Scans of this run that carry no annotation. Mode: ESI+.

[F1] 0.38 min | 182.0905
m/z: 91.060,95.055,105.049,107.054,113.013,119.054,123.049,131.024,136.080,149.034
Abundance: 1.000,0.455,0.099,0.148,0.075,0.570,0.532,0.219,0.646,0.262

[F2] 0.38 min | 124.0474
m/z: 78.040,79.047,80.055,84.087,84.966,96.050,97.054,106.032,119.025,124.044
Abundance: 0.341,0.083,0.640,0.092,0.094,0.376,0.038,0.032,0.040,1.000

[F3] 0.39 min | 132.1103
m/z: 69.076,70.071,84.052,84.085,85.086,86.102,112.026
Abundance: 0.085,0.101,0.056,0.381,0.047,1.000,0.207

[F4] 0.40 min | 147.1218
m/z: 84.050,84.087,85.094,87.050,100.117,105.009
Abundance: 0.729,1.000,0.297,0.046,0.673,0.041

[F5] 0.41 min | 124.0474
m/z: 78.040,79.047,80.056,81.054,84.087,84.964,96.050,106.035,124.044
Abundance: 0.379,0.076,0.609,0.041,0.054,0.049,0.578,0.041,1.000

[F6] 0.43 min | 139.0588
m/z: 82.046,92.029,93.050,94.046,95.066,110.040,111.044,119.040,121.045,137.050
Abundance: 0.075,0.055,1.000,0.130,0.156,0.377,0.056,0.385,0.598,0.693

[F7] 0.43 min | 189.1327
m/z: 72.086,84.050,84.087,86.998,105.008,113.013,117.008,128.074,130.091,149.035
Abundance: 0.273,0.135,1.000,0.193,0.210,0.200,0.155,0.162,0.196,0.213

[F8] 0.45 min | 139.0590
m/z: 92.031,93.050,94.048,95.065,110.040,111.041,119.040,120.044,121.044,137.051
Abundance: 0.102,1.000,0.096,0.152,0.426,0.065,0.453,0.062,0.587,0.725

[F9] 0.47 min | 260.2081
m/z: 84.086,86.101,130.055,130.091,131.024,132.107,149.034,195.117,213.029,231.038
Abundance: 1.000,0.582,0.431,0.455,0.711,0.305,0.823,0.292,0.281,0.661

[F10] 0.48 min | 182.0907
m/z: 91.060,95.054,105.050,107.054,118.070,119.054,123.049,131.022,136.080,147.049
Abundance: 1.000,0.406,0.120,0.193,0.076,0.556,0.426,0.084,0.630,0.065

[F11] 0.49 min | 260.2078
m/z: 84.086,86.102,130.055,130.091,131.024,149.034,195.117,213.029,213.125,231.038
Abundance: 1.000,0.463,0.266,0.400,0.641,0.771,0.313,0.315,0.317,0.508

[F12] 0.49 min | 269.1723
m/z: 86.101,93.049,110.076,132.107,136.067,137.050,138.053
Abundance: 0.087,0.048,0.561,0.058,0.086,1.000,0.104

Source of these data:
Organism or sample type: Mus musculus
Acquired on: impact
Material: feces
Health: Chagas disease (infected)
Time: day 28 post-infection
Latitude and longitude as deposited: 32.84 N, 117.26 W
Method: LC-MS C18 positive ESI, maXis Impact
Treatment: Trypanosoma cruzi infection (CL+Luc)
Extract: 50% methanol
Infection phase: post
Keywords: Chagas, fecal, Trypanosoma cruzi
Repository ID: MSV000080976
